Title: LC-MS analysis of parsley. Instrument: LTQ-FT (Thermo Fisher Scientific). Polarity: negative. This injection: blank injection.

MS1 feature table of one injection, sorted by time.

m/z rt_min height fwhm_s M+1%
470.2427 72.20 1.7e3 34 -
590.9714 72.20 1.6e3 25 -
421.1423 72.20 1.6e3 20 -
422.2578 72.20 1.3e3 37 -
484.2219 72.20 9.5e2 28 -
807.3144 72.20 9.3e2 20 -
709.4804 72.20 8.7e2 198 -
437.2573 72.20 6.9e2 25 -
436.2369 72.20 6.8e2 48 -
530.0881 72.25 1.1e3 34 -
456.2631 72.25 7.8e2 36 -
552.0749 72.25 7.8e2 39 -
550.0779 72.25 7.1e2 37 -
536.0986 72.30 1.1e3 56 -
424.2732 72.30 7.2e2 22 -
518.0934 72.34 1.5e3 76 -
460.6204 72.34 8.8e2 39 -
395.2386 72.34 7.3e2 14 -
361.2229 72.39 8.1e2 153 -
520.9689 72.39 7.5e2 105 -
690.8982 72.44 2.0e3 31 -
744.4892 72.44 1.5e3 181 -
482.4267 72.44 9.7e2 11 -
439.2731 72.44 8.6e2 96 -
411.2336 72.48 8.3e2 56 -
201.1497 72.48 7.0e2 17 -
789.6254 72.53 1.8e3 37 -
394.8177 72.53 8.3e2 42 -
453.2708 72.58 1.7e3 163 -
357.2469 72.58 1.0e3 11 -
522.1010 72.58 8.3e2 84 -
391.2884 72.62 2.3e3 37 -
494.1238 72.67 2.2e3 21 -
391.2333 72.67 8.8e2 42 -
409.2442 72.67 8.1e2 81 -
517.4731 72.71 1.3e3 16 -
201.1490 72.71 8.8e2 19 -
846.1285 72.80 2.3e3 10 -
251.0428 72.95 2.3e3 20 -
251.0809 72.99 2.3e3 32 -
